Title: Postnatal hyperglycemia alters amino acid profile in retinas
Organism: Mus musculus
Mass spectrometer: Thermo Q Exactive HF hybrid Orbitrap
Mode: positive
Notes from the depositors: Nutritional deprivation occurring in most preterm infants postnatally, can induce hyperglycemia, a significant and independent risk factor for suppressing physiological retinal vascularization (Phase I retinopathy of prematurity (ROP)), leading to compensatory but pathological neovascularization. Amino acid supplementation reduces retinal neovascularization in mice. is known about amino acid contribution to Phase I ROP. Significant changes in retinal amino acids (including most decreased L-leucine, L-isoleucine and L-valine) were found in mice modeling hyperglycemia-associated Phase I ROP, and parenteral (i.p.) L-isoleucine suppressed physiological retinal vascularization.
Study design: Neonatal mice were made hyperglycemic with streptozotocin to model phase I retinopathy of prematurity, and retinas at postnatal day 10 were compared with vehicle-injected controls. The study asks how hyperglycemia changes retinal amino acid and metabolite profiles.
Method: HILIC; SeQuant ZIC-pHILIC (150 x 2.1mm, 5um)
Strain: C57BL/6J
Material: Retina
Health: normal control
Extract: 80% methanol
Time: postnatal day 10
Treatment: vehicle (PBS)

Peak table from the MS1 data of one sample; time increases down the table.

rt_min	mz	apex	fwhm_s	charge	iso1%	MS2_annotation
7.86	88.0762	2.0e7	16	1	4
7.86	291.0693	1.1e7	17	1	9
7.86	133.1052	4.0e6	16	-	-
7.86	189.0866	3.6e6	15	1	6	Aceglutamide, C7H12N2O4 [M+H]+
7.86	307.0433	1.1e6	19	1	10
7.86	332.0959	6.8e5	23	1	19
7.88	119.0834	9.4e5	15	-	-
7.88	132.0739	5.7e5	15	1	7
7.91	248.1488	1.7e7	18	1	10	CAR 4:0;O, C11H21NO5 [M+H]+
7.91	473.1777	1.2e6	15	1	21
7.93	118.0635	2.4e6	12	1	7
7.93	118.1100	2.3e6	9	1	2
7.96	139.0200	8.8e5	9	-	-
7.96	139.0791	6.4e5	9	-	-
8.03	121.0398	3.4e6	16	1	5
8.03	150.0253	8.8e5	9	1	7
8.03	140.0471	8.7e5	10	1	8
8.03	164.0915	8.6e5	14	1	6
8.03	148.0603	8.3e5	14	-	-
8.03	146.9802	6.7e5	6	-	-
8.06	139.0500	1.6e8	17	1	7
8.06	150.0581	1.0e8	17	1	6	Methionine, C5H11NO2S [M+H]+
8.06	133.0317	1.5e7	17	1	4
8.06	227.0786	4.1e6	18	-	-
8.06	104.0532	4.0e6	15	1	3
8.06	189.0736	2.8e6	18	-	-
8.06	93.0453	1.1e6	14	1	6
8.06	158.0677	6.4e5	17	-	-
8.06	151.0576	5.5e5	17	-	-
8.06	109.0636	5.3e5	17	-	-
8.08	205.0436	5.5e5	14	1	12
8.11	156.0718	2.0e7	17	-	-
8.11	159.0915	7.9e5	18	-	-
8.11	155.0686	7.1e5	15	-	-
8.13	205.0967	6.5e7	18	1	12
8.13	188.0703	2.9e7	18	-	-
8.13	409.1865	2.0e6	14	-	-	C22H25N4O4+
8.13	139.0794	1.5e6	11	1	6
8.13	146.0599	1.4e6	15	1	8
8.13	150.0915	8.9e5	14	-	-
8.13	171.1125	7.0e5	90	-	-
8.13	144.0807	6.9e5	16	1	12
8.13	102.0554	6.8e5	17	-	-
8.13	118.0655	5.6e5	16	-	-
8.13	141.0542	5.0e5	16	-	-
8.13	132.0809	4.8e5	18	1	10
8.15	249.0605	6.5e5	24	1	14
8.17	139.0211	9.8e5	9	-	-
8.17	150.0256	6.2e5	7	-	-
8.19	139.0803	1.0e6	9	-	-
8.26	144.9820	2.1e6	66	1	3
8.30	138.0548	5.4e6	21	1	6
8.30	157.0606	3.1e6	14	1	4
8.35	245.1604	3.3e6	18	1	9
8.35	509.1600	2.0e6	15	1	16
8.38	266.0742	7.5e6	18	1	8
8.40	487.1779	1.2e7	15	1	19
8.42	244.0924	3.1e7	18	1	10
8.42	112.0508	2.2e7	19	1	4
8.44	146.9803	7.9e5	48	-	-
8.46	187.1075	4.3e6	16	1	7
8.46	119.0163	1.2e6	13	1	3
8.46	153.0405	8.4e5	19	1	4
8.49	417.1237	1.3e6	12	1	14
8.56	395.1417	3.8e6	13	1	12
8.60	152.0900	8.6e5	13	1	5
8.62	190.0123	7.9e5	26	-	-
8.62	175.0711	4.9e5	12	1	6
8.65	152.0564	9.0e7	19	1	5
8.65	174.0384	1.3e7	23	1	4
8.65	325.0875	4.7e6	19	1	9
8.65	127.0503	3.4e6	13	1	4
8.65	303.1056	2.9e6	12	1	8	C10H11N10O2+
8.65	627.1869	2.8e6	11	1	16
8.65	153.0536	1.5e6	17	1	5
8.65	148.0968	1.2e6	17	1	3
8.65	196.0203	5.3e5	17	1	4
8.67	217.1179	7.4e5	20	-	-
8.69	152.0901	7.8e5	15	-	-
8.73	104.0709	3.9e7	15	1	4
8.75	152.0908	6.3e5	6	1	5
8.75	281.1352	5.8e5	12	1	12
8.80	269.1351	8.4e5	13	1	11
8.82	118.0630	5.7e5	6	1	6
8.85	130.0862	1.9e7	15	1	6
8.85	84.0814	1.1e6	15	1	5
8.88	130.1590	2.2e6	26	1	6
8.88	457.1300	8.7e5	10	1	13
8.88	166.0721	6.1e5	15	-	-
8.95	118.0863	9.8e7	15	1	6
8.95	212.0947	1.1e7	93	1	6
8.95	170.0921	7.2e6	17	1	5
8.97	72.0814	1.4e7	15	1	4
8.97	124.1001	1.2e7	14	-	-
8.97	306.0803	7.5e6	26	1	10
8.97	159.1126	5.3e5	12	1	6
8.99	77.0919	1.5e6	14	-	-
8.99	116.0931	5.8e5	4	-	-
9.01	118.0627	8.9e5	8	-	-
9.01	567.1907	7.3e5	14	1	19
